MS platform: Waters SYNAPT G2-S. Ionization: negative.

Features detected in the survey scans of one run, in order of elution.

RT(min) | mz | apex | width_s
23.57 | 368.8897 | 3.8e2 | 5
23.57 | 400.8658 | 3.5e2 | 4
23.59 | 254.9168 | 4.8e2 | 3
23.59 | 514.8877 | 4.0e2 | 3
23.59 | 289.8851 | 3.7e2 | 1
23.60 | 89.0246 | 4.2e2 | 5
23.60 | 330.8986 | 3.4e2 | 6
23.60 | 494.9093 | 3.7e2 | 2
23.61 | 358.8743 | 4.1e2 | 5
23.61 | 184.8763 | 4.4e2 | 6
23.62 | 332.8725 | 3.5e2 | 1
23.62 | 102.9492 | 5.1e2 | 8
23.62 | 148.9000 | 4.6e2 | 6
23.63 | 488.8928 | 4.0e2 | 1
23.63 | 446.9042 | 7.0e2 | 18
23.63 | 210.9496 | 4.6e2 | 2
23.64 | 158.9778 | 3.4e2 | 2
23.64 | 274.8841 | 3.2e2 | 6
23.64 | 248.9089 | 3.2e2 | 3
23.65 | 157.0119 | 5.3e2 | 2
23.66 | 134.8651 | 4.4e2 | 4
23.66 | 320.8851 | 4.8e2 | 2
23.68 | 244.8877 | 3.7e2 | 4
23.68 | 258.9173 | 7.4e2 | 2
23.68 | 400.8658 | 3.7e2 | 5
23.68 | 588.8980 | 4.6e2 | 4
23.69 | 396.8906 | 6.1e2 | 3
23.69 | 186.9288 | 3.8e2 | 2
23.70 | 368.8890 | 4.0e2 | 5
23.70 | 324.9244 | 3.6e2 | 1
23.70 | 116.9288 | 4.3e2 | 2
23.70 | 254.9233 | 6.4e2 | 2
23.70 | 162.8936 | 5.0e2 | 3
23.70 | 154.9477 | 3.4e2 | 1
23.71 | 102.9574 | 3.6e2 | 3
23.71 | 436.8784 | 3.5e2 | 2
23.71 | 157.0123 | 6.2e2 | 3
23.71 | 460.8364 | 3.7e2 | 2
23.71 | 159.8939 | 3.3e2 | 3
23.71 | 566.8125 | 3.2e2 | 1
23.72 | 426.9212 | 5.5e2 | 2
23.73 | 178.9771 | 4.3e2 | 3
23.73 | 358.9348 | 3.2e2 | 3
23.73 | 602.8254 | 3.8e2 | 2
23.73 | 160.8923 | 3.6e2 | 3
23.73 | 254.9166 | 3.2e2 | 5
23.73 | 290.8884 | 3.4e2 | 1
23.74 | 466.8537 | 6.5e2 | 13
23.74 | 304.9130 | 5.0e2 | 4
23.75 | 602.8316 | 3.2e2 | 4
23.79 | 462.8759 | 5.3e2 | 4
23.79 | 132.8680 | 3.7e2 | 10
23.80 | 284.9308 | 3.8e2 | 7
23.80 | 339.8666 | 3.4e2 | 4
23.80 | 430.8382 | 3.2e2 | 2
23.81 | 272.8814 | 4.1e2 | 2
23.81 | 160.8921 | 3.2e2 | 4
23.81 | 210.9519 | 4.1e2 | 5
23.83 | 192.9297 | 3.6e2 | 2
23.85 | 154.9600 | 3.1e2 | 2
23.86 | 102.9489 | 4.8e2 | 10
23.86 | 358.8736 | 4.0e2 | 3
23.87 | 290.9480 | 5.8e2 | 5
23.87 | 332.8699 | 3.1e2 | 2
23.87 | 494.9095 | 3.8e2 | 5
23.88 | 300.9035 | 3.4e2 | 1
23.89 | 178.9778 | 4.1e2 | 5
23.89 | 239.9010 | 5.1e2 | 3
23.90 | 656.8830 | 3.4e2 | 4
23.91 | 224.9141 | 3.8e2 | 3
23.91 | 392.8491 | 3.2e2 | 3
23.92 | 237.8703 | 3.2e2 | 3
23.93 | 358.9336 | 3.5e2 | 2
23.94 | 324.8625 | 3.1e2 | 4
23.94 | 210.9498 | 5.6e2 | 7
23.94 | 536.8385 | 3.3e2 | 8
23.94 | 514.8910 | 6.1e2 | 12
23.94 | 292.9853 | 4.5e2 | 2
23.96 | 322.9103 | 5.1e2 | 5
23.96 | 376.8850 | 3.7e2 | 2
23.97 | 243.8793 | 4.4e2 | 1
23.97 | 182.9539 | 3.6e2 | 1
23.97 | 430.8386 | 3.2e2 | 4
23.97 | 588.8939 | 8.2e2 | 5
23.97 | 328.9027 | 4.4e2 | 7
23.98 | 289.8838 | 4.1e2 | 4
23.98 | 248.9081 | 3.5e2 | 6
24.02 | 239.9027 | 5.4e2 | 6
24.02 | 238.9311 | 3.6e2 | 6
24.02 | 528.8220 | 3.2e2 | 7
24.02 | 184.9506 | 6.4e2 | 3
24.02 | 582.8736 | 3.8e2 | 3
24.02 | 164.9284 | 3.4e2 | 2
24.03 | 466.8530 | 6.9e2 | 4
24.03 | 446.9039 | 6.8e2 | 6
24.03 | 494.9079 | 3.8e2 | 6
24.05 | 368.8903 | 5.7e2 | 1
24.05 | 230.9555 | 3.3e2 | 2
24.06 | 602.8279 | 5.6e2 | 6
24.06 | 332.8791 | 3.7e2 | 2
24.06 | 195.9060 | 3.3e2 | 1
24.06 | 116.9287 | 3.4e2 | 4
24.06 | 160.8920 | 3.3e2 | 2
24.07 | 444.8717 | 3.3e2 | 2
24.08 | 272.8835 | 4.3e2 | 1
24.08 | 146.9387 | 7.9e2 | 7
24.08 | 254.9150 | 3.8e2 | 1
24.08 | 397.8555 | 3.2e2 | 4
24.09 | 186.9388 | 5.0e2 | 2
24.09 | 358.8731 | 3.9e2 | 4
24.09 | 218.9819 | 4.9e2 | 5
24.10 | 154.9476 | 3.4e2 | 4
24.11 | 196.9214 | 3.8e2 | 2
24.12 | 222.9611 | 3.5e2 | 11
24.12 | 300.9037 | 3.7e2 | 2
24.14 | 194.9254 | 3.8e2 | 3
24.14 | 178.9775 | 4.3e2 | 2
24.15 | 396.8898 | 4.5e2 | 2
24.15 | 330.8979 | 3.5e2 | 2
24.16 | 420.9044 | 3.2e2 | 7
24.16 | 304.9130 | 5.2e2 | 8
24.17 | 368.8935 | 3.5e2 | 1
24.17 | 322.9126 | 5.4e2 | 8
24.17 | 210.9497 | 4.7e2 | 3
24.17 | 400.8678 | 3.3e2 | 4
24.17 | 157.0117 | 4.8e2 | 5
24.17 | 358.8739 | 4.2e2 | 4
24.20 | 289.8850 | 4.0e2 | 7
24.20 | 368.8897 | 4.2e2 | 4
24.24 | 656.8807 | 3.5e2 | 6
24.24 | 164.9282 | 3.8e2 | 4
24.24 | 186.9386 | 4.8e2 | 2
24.25 | 148.8999 | 4.6e2 | 2
24.25 | 656.8856 | 3.2e2 | 4
24.25 | 89.0245 | 3.5e2 | 11
24.26 | 178.9779 | 4.8e2 | 3
24.26 | 397.8612 | 3.4e2 | 2
24.26 | 186.9302 | 3.6e2 | 1
24.27 | 290.9478 | 5.1e2 | 4
24.28 | 582.8788 | 4.6e2 | 5
24.28 | 134.8656 | 4.0e2 | 7
24.29 | 396.8903 | 4.1e2 | 4
24.29 | 480.8713 | 3.2e2 | 3
24.29 | 162.8936 | 4.6e2 | 4
24.31 | 116.9291 | 5.3e2 | 3
24.31 | 602.8284 | 3.8e2 | 5
24.31 | 102.9487 | 6.2e2 | 5
24.33 | 192.9288 | 4.5e2 | 2
24.33 | 260.9162 | 3.9e2 | 4
24.34 | 240.8697 | 4.7e2 | 4
24.34 | 272.8828 | 3.5e2 | 7
24.34 | 218.9821 | 4.3e2 | 2
24.36 | 376.8872 | 3.4e2 | 1
24.36 | 306.9177 | 3.2e2 | 2
24.37 | 320.8861 | 4.5e2 | 3
24.37 | 289.8834 | 3.6e2 | 2
24.38 | 462.8769 | 5.2e2 | 2
24.38 | 184.8769 | 3.9e2 | 3
24.38 | 650.8681 | 3.2e2 | 3
24.38 | 289.8861 | 3.7e2 | 5
24.38 | 368.8925 | 3.5e2 | 1
24.38 | 602.8278 | 4.4e2 | 9
24.38 | 243.8816 | 4.1e2 | 3
24.39 | 292.9858 | 4.7e2 | 9
24.40 | 296.6167 | 3.2e2 | 6
24.40 | 598.8535 | 3.2e2 | 2
24.41 | 494.9091 | 4.3e2 | 2
24.41 | 358.8731 | 4.6e2 | 1
24.42 | 446.8993 | 5.4e2 | 5
24.42 | 158.9791 | 4.1e2 | 3
24.42 | 182.9546 | 3.8e2 | 4
24.42 | 339.8666 | 3.7e2 | 2
24.42 | 358.8752 | 3.6e2 | 4
24.45 | 466.8534 | 6.9e2 | 14
24.45 | 306.9183 | 4.0e2 | 5
24.46 | 230.9557 | 3.3e2 | 4
24.47 | 272.8826 | 3.9e2 | 4
24.47 | 116.9287 | 4.4e2 | 2
24.47 | 376.8863 | 3.3e2 | 3
24.47 | 332.8790 | 3.1e2 | 4
24.50 | 162.8928 | 4.3e2 | 6
24.50 | 430.8387 | 3.8e2 | 5
24.50 | 254.9168 | 3.3e2 | 1
24.50 | 222.9611 | 3.3e2 | 3
24.51 | 284.9324 | 4.7e2 | 1
24.51 | 365.8878 | 3.7e2 | 2
24.51 | 256.9543 | 3.4e2 | 3
24.51 | 494.9094 | 3.7e2 | 5
24.51 | 300.9026 | 3.5e2 | 2
24.51 | 420.9067 | 3.3e2 | 5
24.52 | 228.9612 | 3.2e2 | 3
24.52 | 322.9115 | 5.7e2 | 1
24.52 | 528.8208 | 3.5e2 | 2
24.53 | 243.8801 | 4.3e2 | 2
24.53 | 488.8913 | 4.0e2 | 3
24.54 | 164.9281 | 4.6e2 | 4
24.55 | 218.9820 | 3.9e2 | 4
24.55 | 160.8928 | 3.4e2 | 4
24.56 | 390.8992 | 3.8e2 | 5
24.56 | 322.9118 | 6.2e2 | 3
24.57 | 248.9093 | 3.6e2 | 4
24.57 | 186.9293 | 3.6e2 | 7
24.57 | 602.8188 | 3.2e2 | 2
24.59 | 186.9384 | 5.1e2 | 1
24.60 | 182.9553 | 4.4e2 | 4
24.60 | 317.9508 | 3.4e2 | 1
24.60 | 232.9170 | 3.2e2 | 1
24.60 | 196.9215 | 3.9e2 | 2
24.60 | 400.8676 | 3.3e2 | 2
24.60 | 238.8694 | 3.3e2 | 1
24.61 | 102.9491 | 5.2e2 | 2
24.61 | 244.8878 | 3.9e2 | 3
24.62 | 146.9384 | 7.3e2 | 1
24.62 | 446.9054 | 5.2e2 | 8
24.62 | 254.9165 | 3.8e2 | 5
24.62 | 226.8767 | 3.2e2 | 2
24.64 | 420.9039 | 3.4e2 | 6
24.68 | 322.9071 | 5.5e2 | 3
24.68 | 300.9033 | 3.8e2 | 11
24.69 | 284.9318 | 4.7e2 | 6
24.70 | 602.8264 | 5.0e2 | 4
24.70 | 158.9793 | 3.2e2 | 5
24.70 | 328.9024 | 5.3e2 | 4
24.70 | 562.8952 | 3.4e2 | 3
24.71 | 588.8954 | 9.0e2 | 9
24.71 | 254.9166 | 4.5e2 | 2
24.71 | 178.9780 | 4.4e2 | 4
24.72 | 182.9539 | 4.4e2 | 3
24.72 | 184.9506 | 4.6e2 | 5
24.73 | 494.9083 | 3.3e2 | 6
24.73 | 390.8971 | 3.2e2 | 3
24.73 | 304.9135 | 5.2e2 | 2
24.73 | 222.9615 | 3.4e2 | 2
24.75 | 289.8852 | 3.8e2 | 5
24.78 | 376.8831 | 3.7e2 | 6
24.79 | 116.9289 | 5.0e2 | 1
24.79 | 420.9064 | 3.5e2 | 3
24.80 | 390.8966 | 3.3e2 | 2
24.81 | 339.8640 | 3.8e2 | 1
24.81 | 196.9206 | 3.8e2 | 2
24.81 | 528.8214 | 3.3e2 | 3
24.82 | 178.9776 | 3.3e2 | 1
24.83 | 534.8357 | 4.4e2 | 2
24.84 | 254.9256 | 8.4e2 | 6
24.84 | 358.8735 | 4.2e2 | 2
24.84 | 89.0246 | 3.6e2 | 12
24.84 | 488.8928 | 3.3e2 | 5
24.85 | 292.9861 | 4.6e2 | 5
24.85 | 360.9720 | 4.1e2 | 4
24.86 | 290.9481 | 6.7e2 | 8
24.86 | 249.9638 | 4.0e2 | 4
24.86 | 400.8617 | 3.4e2 | 4
24.89 | 289.8856 | 4.0e2 | 5
24.92 | 195.9125 | 4.2e2 | 3
24.92 | 196.9203 | 3.4e2 | 5
24.96 | 260.9164 | 3.3e2 | 6
